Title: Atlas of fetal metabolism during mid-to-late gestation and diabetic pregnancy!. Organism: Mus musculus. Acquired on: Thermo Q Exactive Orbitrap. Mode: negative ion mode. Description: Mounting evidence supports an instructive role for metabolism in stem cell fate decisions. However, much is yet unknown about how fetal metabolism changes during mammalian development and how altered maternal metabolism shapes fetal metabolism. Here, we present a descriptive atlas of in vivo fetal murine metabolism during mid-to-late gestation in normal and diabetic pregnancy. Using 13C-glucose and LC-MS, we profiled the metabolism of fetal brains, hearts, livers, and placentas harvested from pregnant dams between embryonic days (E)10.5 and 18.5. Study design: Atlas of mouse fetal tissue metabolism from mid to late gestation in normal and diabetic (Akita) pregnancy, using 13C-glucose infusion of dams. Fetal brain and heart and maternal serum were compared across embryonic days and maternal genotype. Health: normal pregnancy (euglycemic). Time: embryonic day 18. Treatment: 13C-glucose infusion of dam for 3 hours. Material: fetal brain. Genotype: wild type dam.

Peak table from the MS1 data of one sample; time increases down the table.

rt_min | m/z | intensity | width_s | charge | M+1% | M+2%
10.23 | 655.107 | 7.5e4 | 19 | 1 | 26 | -
10.23 | 611.089 | 5.8e4 | 16 | - | - | -
10.23 | 318.092 | 5.5e4 | 19 | - | - | -
10.23 | 182.896 | 5.4e4 | 30 | - | - | -
10.23 | 649.093 | 5.2e4 | 19 | 1 | 41 | 30
10.23 | 393.077 | 4.8e4 | 19 | - | - | -
10.23 | 611.193 | 4.6e4 | 19 | - | - | -
10.23 | 753.081 | 3.2e4 | 23 | - | - | -
10.23 | 319.076 | 2.9e4 | 16 | - | - | -
10.23 | 184.060 | 2.7e4 | 52 | - | - | -
10.23 | 682.109 | 2.4e4 | 16 | - | - | -
10.23 | 580.539 | 2.4e4 | 19 | 2 | 66 | -
10.23 | 125.023 | 1.3e4 | 140 | - | - | -
10.23 | 172.023 | 9.6e3 | 19 | - | - | -
10.28 | 353.003 | 1.6e5 | 19 | - | - | -
10.28 | 588.072 | 1.6e5 | 16 | 1 | 24 | -
10.28 | 744.080 | 1.1e5 | 19 | 1 | 27 | -
10.28 | 371.536 | 8.4e4 | 19 | 2 | 24 | -
10.28 | 275.087 | 6.8e4 | 16 | - | - | -
10.28 | 94.991 | 5.0e4 | 16 | - | - | -
10.28 | 210.971 | 4.9e4 | 23 | - | - | -
10.28 | 175.997 | 3.3e4 | 16 | - | - | -
10.28 | 140.070 | 2.6e4 | 88 | - | - | -
10.28 | 293.533 | 2.5e4 | 19 | - | - | -
10.28 | 554.120 | 2.3e4 | 13 | - | - | -
10.28 | 199.096 | 1.5e4 | 492 | - | - | -
10.28 | 677.088 | 1.4e4 | 16 | - | - | -
10.28 | 209.974 | 1.4e4 | 13 | - | - | -
10.34 | 610.110 | 1.0e5 | 16 | - | - | -
10.34 | 204.997 | 8.5e4 | 26 | - | - | -
10.34 | 351.055 | 7.1e4 | 20 | - | - | -
10.34 | 201.134 | 6.8e4 | 26 | - | - | -
10.34 | 304.077 | 4.5e4 | 13 | - | - | -
10.34 | 714.241 | 4.3e4 | 20 | - | - | -
10.34 | 356.385 | 3.6e4 | 20 | 3 | 42 | -
10.34 | 186.963 | 3.2e4 | 23 | - | - | -
10.34 | 288.948 | 2.5e4 | 23 | - | - | -
10.34 | 184.952 | 2.1e4 | 33 | - | - | -
10.34 | 281.014 | 2.1e4 | 16 | - | - | -
10.34 | 174.015 | 1.3e4 | 23 | - | - | -
10.39 | 300.038 | 5.0e4 | 17 | - | - | -
10.39 | 262.952 | 2.7e4 | 20 | - | - | -
10.39 | 274.056 | 2.0e4 | 24 | - | - | -
10.39 | 365.034 | 1.8e4 | 13 | - | - | -
10.39 | 248.022 | 1.3e4 | 20 | - | - | -
10.45 | 246.061 | 1.7e5 | 20 | - | - | -
10.45 | 401.048 | 1.1e5 | 17 | - | - | -
10.45 | 169.984 | 9.5e4 | 17 | - | - | -
10.45 | 395.086 | 6.5e4 | 24 | - | - | -
10.45 | 244.951 | 5.8e4 | 17 | - | - | -
10.45 | 229.045 | 5.4e4 | 20 | - | - | -
10.45 | 404.041 | 5.0e4 | 20 | - | - | -
10.45 | 313.003 | 4.1e4 | 42 | - | - | -
10.45 | 359.038 | 3.5e4 | 14 | - | - | -
10.45 | 228.050 | 3.4e4 | 14 | - | - | -
10.45 | 180.980 | 2.1e4 | 23 | - | - | -
10.45 | 247.961 | 1.8e4 | 14 | - | - | -
10.45 | 96.963 | 1.5e4 | 14 | - | - | -
10.45 | 226.940 | 1.5e4 | 33 | - | - | -
10.45 | 314.894 | 1.5e4 | 13 | - | - | -
10.45 | 390.979 | 1.4e4 | 23 | - | - | -
10.50 | 216.908 | 1.9e5 | 17 | - | - | -
10.50 | 270.924 | 1.8e5 | 13 | - | - | -
10.50 | 98.954 | 1.5e5 | 17 | - | - | -
10.50 | 264.941 | 1.1e5 | 17 | - | - | -
10.50 | 216.917 | 9.2e4 | 20 | - | - | -
10.50 | 288.986 | 8.9e4 | 21 | - | - | -
10.50 | 344.028 | 8.4e4 | 13 | - | - | -
10.50 | 308.046 | 7.5e4 | 20 | - | - | -
10.50 | 252.913 | 7.2e4 | 13 | - | - | -
10.50 | 158.933 | 6.8e4 | 20 | - | - | -
10.50 | 196.922 | 6.5e4 | 17 | - | - | -
10.50 | 282.952 | 6.1e4 | 17 | - | - | -
10.50 | 183.028 | 5.0e4 | 17 | - | - | -
10.50 | 348.901 | 3.6e4 | 13 | - | - | -
10.50 | 267.951 | 3.6e4 | 13 | - | - | -
10.50 | 238.900 | 2.9e4 | 20 | - | - | -
10.50 | 272.913 | 2.8e4 | 17 | - | - | -
10.50 | 136.938 | 2.7e4 | 20 | - | - | -
10.50 | 152.916 | 2.6e4 | 20 | - | - | -
10.50 | 306.996 | 2.5e4 | 13 | - | - | -
10.50 | 254.903 | 2.4e4 | 13 | - | - | -
10.50 | 232.882 | 2.4e4 | 13 | - | - | -
10.50 | 97.958 | 2.3e4 | 13 | - | - | -
10.50 | 96.948 | 2.3e4 | 13 | - | - | -
10.50 | 96.983 | 2.2e4 | 20 | - | - | -
10.50 | 176.931 | 2.2e4 | 13 | - | - | -
10.50 | 285.962 | 2.2e4 | 13 | - | - | -
10.50 | 224.905 | 2.0e4 | 17 | - | - | -
10.50 | 339.025 | 2.0e4 | 24 | - | - | -
10.50 | 336.866 | 1.9e4 | 13 | - | - | -
10.50 | 192.908 | 1.7e4 | 13 | - | - | -
10.50 | 134.914 | 1.6e4 | 13 | - | - | -
10.50 | 185.026 | 1.6e4 | 211 | - | - | -
10.50 | 330.028 | 1.5e4 | 14 | - | - | -
10.50 | 312.006 | 1.3e4 | 26 | - | - | -
10.50 | 136.951 | 1.3e4 | 13 | - | - | -
10.50 | 116.981 | 1.2e4 | 23 | - | - | -
10.56 | 275.016 | 6.4e4 | 24 | 1 | 29 | -
10.56 | 94.991 | 4.8e4 | 17 | - | - | -
